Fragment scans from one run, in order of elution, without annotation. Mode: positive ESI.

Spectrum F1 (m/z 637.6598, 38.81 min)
581.2408   10000, 525.1790   4084, 393.0863   1323, 163.0751   548, 469.1173   505, 337.0247   484
513.4489   376, 184.0725   286, 106.8868   273, 123.0409   271, 391.3748   246, 405.3825   235
233.0523   228, 119.0509   215

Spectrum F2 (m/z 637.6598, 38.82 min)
581.3546   10000, 619.5938   1699, 582.4427   1129, 577.5638   994, 629.0096   710, 525.3534   627
620.6474   624, 579.6602   538, 327.3306   482, 513.7061   482, 325.3610   350, 591.6492   298
563.6486   286, 391.4470   241

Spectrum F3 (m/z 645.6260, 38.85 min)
334.2919   10000, 533.5289   2050, 627.6196   1555, 598.5403   835, 628.5820   813, 589.4753   575
532.4304   486, 587.5376   456, 542.6642   402, 585.5204   334, 490.4207   278, 599.5757   273
534.4467   251, 573.6567   248

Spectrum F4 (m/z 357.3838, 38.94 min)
287.0063   10000, 285.0092   2484, 286.0094   1664, 184.2055   1480, 212.2370   1454, 268.9953   1142
338.3775   1050, 156.1744   840, 240.2684   662, 339.3785   651, 341.0349   401, 213.2407   315
312.3209   292, 209.0762   268

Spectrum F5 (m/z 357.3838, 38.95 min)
312.3655   10000, 339.2469   5986, 269.0549   4271, 245.1700   2581, 301.3458   1862, 267.0416   926
133.0448   873, 268.0678   815, 340.2357   784, 231.2640   774, 115.0541   729, 270.0084   635
225.0807   555, 209.1240   524

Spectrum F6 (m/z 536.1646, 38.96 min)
299.0616   10000, 281.0510   5596, 149.0448   4946, 415.0361   4717, 344.9761   2018, 359.0282   1582
167.0553   1569, 221.0840   1003, 223.0633   954, 341.0177   744, 239.0945   607, 326.9650   470
225.0426   329, 147.0656   275

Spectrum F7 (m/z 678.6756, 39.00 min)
184.0729   10000, 133.0858   2051, 247.2051   1902, 291.2310   977, 123.1170   938, 121.0647   834
135.0801   508, 160.8096   370, 341.2339   360, 101.0725   351, 368.8856   347, 134.0208   341
320.0796   326, 106.8913   323

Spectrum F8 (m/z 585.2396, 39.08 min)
568.1361   10000, 211.1654   1866, 340.0316   1273, 566.7626   958, 568.8279   295, 525.4261   270
529.5140   212

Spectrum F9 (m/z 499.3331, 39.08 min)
443.2701   10000, 499.3326   1675, 387.2079   1254

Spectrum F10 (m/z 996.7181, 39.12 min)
255.2050   10000, 227.1684   6079, 979.8597   2211, 359.2281   309, 515.4977   296, 978.6724   279
487.4101   264, 559.5138   248, 387.3508   230, 531.4490   218, 256.0601   205

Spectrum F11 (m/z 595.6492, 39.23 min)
539.2538   10000, 483.1919   1935, 483.2655   695, 108.0442   367, 540.2582   299, 511.2194   248
455.1563   226, 184.0736   220

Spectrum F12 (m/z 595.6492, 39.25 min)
539.3547   10000, 540.3367   2888, 577.4932   2000, 578.5063   1288, 537.5915   721, 535.4599   579
559.5507   265, 507.4510   264, 536.3425   264, 502.0587   252, 493.4132   247, 563.5450   247
463.3783   233, 365.4522   222

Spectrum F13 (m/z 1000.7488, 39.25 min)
255.2315   10000, 227.2002   9370

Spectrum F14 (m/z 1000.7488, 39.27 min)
255.2227   10000, 227.1663   5020, 983.9396   1324, 359.2336   728, 1000.7506   416, 299.2666   412
983.0492   411, 271.2884   349, 387.3952   336, 256.1497   288, 915.6273   279

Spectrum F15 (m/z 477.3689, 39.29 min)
459.4433   10000, 460.3071   3267, 421.2941   1381, 209.1635   1378, 268.2637   1225, 441.4727   1169
417.4189   1000, 419.4736   904, 458.5013   699, 389.4761   598, 431.4644   537, 445.5332   534
420.4309   513, 433.3625   471

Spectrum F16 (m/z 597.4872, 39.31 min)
311.2980   10000, 313.2971   1931, 541.5153   1888, 579.4426   1586, 580.5273   885, 269.2999   805
539.7462   584, 537.4876   543, 509.4636   397, 312.2749   375, 523.4984   361, 203.2589   340
365.3392   303, 565.3457   265

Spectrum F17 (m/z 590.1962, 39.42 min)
573.4948   10000, 572.5746   4526, 571.6041   2259, 529.5518   677, 532.5621   671, 554.5961   614
558.6651   604, 530.6377   519, 555.6714   506, 531.5825   489, 534.5507   436, 574.4374   388
505.5414   385, 361.8459   359

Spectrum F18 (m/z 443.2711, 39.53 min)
387.2311   10000, 425.3763   824, 388.1620   356, 426.4741   338, 331.1516   270

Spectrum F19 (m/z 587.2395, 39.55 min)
570.2856   10000, 569.6392   4395, 211.1719   1265, 568.7016   1138, 342.0481   801, 527.5422   491
341.0790   432, 212.1913   392, 340.1581   391, 213.2662   388, 515.5509   360, 529.4637   337
551.9088   336, 531.5286   332

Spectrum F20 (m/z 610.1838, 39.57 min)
355.0694   10000, 285.0093   2659, 221.0839   2460, 299.0615   2145, 149.0447   1643, 239.0945   1531
281.0509   1166, 400.9843   1080, 415.0359   1043, 418.9948   764, 167.0552   535, 344.9761   495
266.9982   351, 225.0425   246

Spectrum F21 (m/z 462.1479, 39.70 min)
445.1100   10000, 405.4390   225, 404.4056   211

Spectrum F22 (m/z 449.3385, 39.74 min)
431.4105   10000, 413.4746   1538, 393.2230   1510, 433.2053   1031, 391.4837   971, 432.3411   968
165.1611   893, 389.4376   655, 183.1319   548, 419.4581   521, 123.1485   504, 403.4754   455
347.3840   414, 291.2661   402

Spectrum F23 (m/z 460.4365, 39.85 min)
131.0638   10000, 442.4234   3861, 443.3205   2686, 113.0653   2212, 404.3897   1638, 400.3311   982
359.4081   921, 415.5084   745, 375.2308   666, 338.3954   602, 425.4270   505, 432.5027   499
127.0792   489, 163.2099   358

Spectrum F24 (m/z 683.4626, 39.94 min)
666.4001   10000, 624.5325   6714, 665.6667   6182, 552.6747   4285, 502.6593   3784, 503.7118   3372
623.6283   2852, 264.3054   2542, 429.1208   2316, 625.5964   2170, 664.7514   1650, 609.5293   1194
520.6261   1160, 585.5966   1136

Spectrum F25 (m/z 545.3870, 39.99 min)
527.4926   10000, 489.3555   4407, 471.3872   1962, 500.4902   1868, 485.4016   1501, 526.6727   1453
528.4324   1145, 509.3983   1035, 487.4514   1016, 499.5295   1000, 482.5509   740, 510.4755   639
457.3712   562, 413.2716   534

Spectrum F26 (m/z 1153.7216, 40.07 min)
1136.1483   10000, 1093.7881   8267, 840.6865   4585, 820.0806   4014, 818.7422   3872, 889.4926   3818
1052.8983   3137, 1102.2799   2869, 1082.9196   2769, 852.7150   2698, 648.7553   2656, 380.2173   2529
1109.9158   2434, 1120.0793   2256

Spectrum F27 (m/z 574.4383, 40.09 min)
556.5201   10000, 557.4037   5101, 487.4285   4163, 555.7198   3967, 308.3145   2811, 461.4657   1911
539.3722   1837, 516.4857   1727, 319.2782   1564, 542.5624   1432, 419.4077   1386, 515.4344   1372
337.3928   1348, 537.6110   1027

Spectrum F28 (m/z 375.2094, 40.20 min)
319.1227   10000, 359.1796   1377, 357.2474   1129, 319.7261   474, 263.1112   377, 358.3563   213

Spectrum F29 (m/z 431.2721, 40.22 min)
375.2076   10000, 98.9842   5571, 319.1454   3459, 208.9527   929, 361.0256   832, 431.2687   608
263.0827   476, 210.9499   435, 343.0156   355, 149.0447   331, 311.2938   289

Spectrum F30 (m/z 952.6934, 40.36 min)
255.2369   10000, 227.2053   6890, 935.6497   2419, 487.4151   372, 515.3733   361, 531.3667   205
287.0855   201

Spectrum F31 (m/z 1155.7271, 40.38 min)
1137.9357   10000, 1070.9460   6263, 1096.1202   5765, 1069.1406   5566, 832.5923   4723, 1055.0017   4378
1079.9630   4020, 491.1293   3106, 929.4523   2919, 857.7109   2625, 1119.2321   2548, 1121.3008   2196
825.6688   2130, 1005.7878   2035

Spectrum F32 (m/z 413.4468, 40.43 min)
395.2729   10000, 366.3931   3649, 353.2876   3068, 301.2027   2748, 269.1452   2432, 255.2313   2363
396.3567   2098, 357.2569   1829, 273.2263   1049, 367.3832   994, 287.2599   891, 325.2375   879
302.2744   824, 377.3755   793

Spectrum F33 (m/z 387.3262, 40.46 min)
201.1058   10000, 219.1319   1077, 173.0568   880, 243.1953   810, 369.3402   770, 217.1823   430
331.1359   348, 370.3376   288

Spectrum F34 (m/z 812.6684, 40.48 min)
207.9977   10000, 184.0731   3445, 605.5488   2742, 120.9660   1688, 627.5308   1086, 110.0211   367
95.0855   265

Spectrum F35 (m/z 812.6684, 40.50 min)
487.3781   10000, 326.3433   4265, 627.6058   2581, 725.6525   1300, 431.2767   1185, 207.9518   970
605.7002   789, 714.7156   751, 794.6218   446, 753.6401   250

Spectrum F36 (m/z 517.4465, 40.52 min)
517.4454   10000, 405.3205   4507, 363.3231   2408, 251.1977   1038, 502.4221   770, 445.4011   448
140.1068   186, 333.2757   178, 443.3848   121, 446.3595   116, 331.2601   108, 389.3391   103

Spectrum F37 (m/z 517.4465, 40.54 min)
405.3654   10000, 363.3700   1550, 502.4696   1302, 445.4824   495, 406.1136   469, 499.5234   386

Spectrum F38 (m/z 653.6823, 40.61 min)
327.3509   10000, 326.3757   5308, 328.3860   5283, 636.4797   729, 635.5659   646, 255.2536   548
621.7560   390, 283.3202   312, 595.5454   266, 593.5338   250, 227.2155   215

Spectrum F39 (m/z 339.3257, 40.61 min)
267.2679   10000, 95.0856   7676, 339.3213   7480, 109.1011   6694, 97.1012   5615, 123.1167   5034
111.1168   3662, 137.1323   2969, 249.2571   2362, 151.1479   1327, 125.1323   1002, 165.1636   708
322.3180   515, 179.1792   492

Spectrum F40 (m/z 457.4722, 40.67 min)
439.4248   10000, 401.2850   8559, 440.4519   5892, 325.3221   1900, 271.3397   1644, 397.3121   1596
399.4001   1536, 229.2591   1396, 398.0359   1192, 247.2219   1062, 423.2697   1005, 219.1574   909
402.2998   892, 327.1924   841

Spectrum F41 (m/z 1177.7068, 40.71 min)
886.6119   10000, 885.6095   4258, 884.6066   1478, 1133.7177   979, 1177.7083   955, 1159.6920   334
724.5579   259

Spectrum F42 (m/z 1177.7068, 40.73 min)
886.7402   10000, 885.7825   4307, 884.7715   1593, 1159.9509   601, 887.4327   318, 1133.9875   226

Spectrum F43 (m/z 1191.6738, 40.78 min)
261.0276   10000, 900.5789   7153, 884.6042   5605, 542.2985   5337, 279.0383   3489, 321.0489   1482
380.2461   1479, 1191.6805   1176, 1147.6925   1096, 170.9961   572, 394.2618   362, 392.2481   348
1173.6705   288, 452.2675   269

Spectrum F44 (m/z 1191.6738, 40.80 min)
900.7321   10000, 884.7949   3530, 542.3933   1692, 1173.8463   1182, 780.6394   653, 882.7719   291
1147.9622   201

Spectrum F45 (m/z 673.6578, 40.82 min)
348.4053   10000, 617.4514   1058, 655.5533   999, 184.0205   908, 387.3124   789, 656.5763   389
615.4385   321, 561.5719   231

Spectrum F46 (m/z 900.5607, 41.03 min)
842.6298   10000, 882.6254   4190, 883.6035   3717, 286.9475   3449, 841.6083   2650, 815.6754   1761
715.7828   1432, 640.6251   1239, 867.8441   1200, 219.1628   1110, 645.5137   1079, 780.8057   1076
884.6263   1025, 840.3313   974

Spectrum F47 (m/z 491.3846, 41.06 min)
473.5166   10000, 433.4835   1902, 431.4684   1558, 435.4023   1434, 474.4448   1324, 434.4431   863
472.5603   802, 417.3875   705, 455.5135   704, 445.4649   681, 403.2506   655, 447.4777   458
389.4294   449, 459.3995   316

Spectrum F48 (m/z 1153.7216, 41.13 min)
846.8477   10000, 1066.2916   4604, 1022.2455   4395, 819.6920   3923, 1110.0972   3616, 874.9797   3298
719.8718   3235, 910.0696   3113, 891.8510   2969, 529.7594   2957, 606.3168   2739, 1068.9521   2419
684.7571   2177, 585.5269   1941

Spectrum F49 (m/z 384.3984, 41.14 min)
366.3725   10000, 323.3305   6216, 310.3102   5005, 97.1013   220

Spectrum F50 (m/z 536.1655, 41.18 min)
299.0614   10000, 149.0447   6265, 281.0508   5732, 344.9757   3347, 167.0552   1976, 415.0360   1807
359.0282   1407, 221.0840   1089, 223.0630   779, 225.0425   765, 239.0944   698, 326.9651   678
341.0172   658, 104.1070   376

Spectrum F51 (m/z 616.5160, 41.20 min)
558.4626   10000, 123.1168   7329, 141.1271   5698, 364.1753   4358, 363.1703   2777, 124.1198   2056
142.1298   1670, 314.0876   1602, 298.3453   1537, 420.2375   1377, 359.0643   970, 358.0591   958
568.2510   721, 599.1368   717

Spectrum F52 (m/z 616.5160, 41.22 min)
598.6732   10000, 599.5004   9472, 558.6025   7583, 476.4315   3524, 608.3539   2429, 557.6315   2188
503.6105   2062, 141.1638   2059, 556.6909   2044, 598.0703   2023, 475.4065   1970, 504.5484   1674
542.9164   1377, 359.2526   1352

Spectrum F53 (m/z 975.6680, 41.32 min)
890.7142   10000, 957.7301   9953, 958.7518   7379, 855.6139   6979, 917.7975   6159, 888.1338   5554
931.3907   4809, 875.6954   3426, 915.5811   3366, 939.3289   3182, 892.0269   3098, 893.6515   3014
901.5585   2926, 929.8129   2863

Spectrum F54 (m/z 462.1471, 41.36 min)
445.0797   10000, 443.4832   821, 445.7137   244, 405.3784   224

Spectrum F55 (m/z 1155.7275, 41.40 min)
1068.8724   10000, 951.6094   9765, 1095.5952   7168, 1137.6469   7143, 1099.7991   5962, 722.6968   5908
784.5342   5895, 597.6180   5412, 956.7582   5025, 1013.6777   4882, 515.0069   4756, 1071.0757   4756
1139.0812   4710, 834.6150   4559

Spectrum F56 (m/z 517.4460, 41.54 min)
405.3987   10000, 363.3932   1622, 502.4828   1332, 445.4933   457

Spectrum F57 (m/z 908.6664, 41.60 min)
255.2144   10000, 227.1911   6333, 891.7649   2581, 890.7454   444, 648.5754   412, 487.4857   390
515.3907   330, 431.1969   219, 647.6957   210, 559.5225   208

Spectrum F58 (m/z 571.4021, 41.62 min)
553.5121   10000, 554.5175   6119, 563.2855   3640, 515.4659   3437, 513.5311   2955, 552.6136   2372
371.2512   2217, 511.2567   1626, 535.4751   1295, 527.6400   1211, 399.4305   944, 495.4777   941
536.5012   880, 372.3832   869

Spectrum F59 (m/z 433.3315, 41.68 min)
289.1311   10000, 275.1372   7930, 141.0769   6997, 127.0913   6724, 320.9859   5298, 293.1844   3977
307.2175   3909, 415.4025   3528, 85.0875   3259, 322.9151   2915, 99.1321   1796, 363.3666   673
349.3093   605, 287.9789   604

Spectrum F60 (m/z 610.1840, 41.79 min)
355.0694   10000, 285.0093   2751, 221.0839   2480, 299.0614   2153, 149.0447   1625, 239.0945   1598
281.0508   1238, 415.0360   984, 400.9843   983, 418.9948   732, 167.0553   492, 344.9764   469
266.9981   341, 489.0550   243

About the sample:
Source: Homo sapiens
Acquired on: LTQ Orbitrap Velos
Study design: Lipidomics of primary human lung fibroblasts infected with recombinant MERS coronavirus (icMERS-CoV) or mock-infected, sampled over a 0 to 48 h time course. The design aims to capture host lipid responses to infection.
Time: 36 h
Material: primary lung fibroblasts
Treatment: icMERS-CoV infection
Method: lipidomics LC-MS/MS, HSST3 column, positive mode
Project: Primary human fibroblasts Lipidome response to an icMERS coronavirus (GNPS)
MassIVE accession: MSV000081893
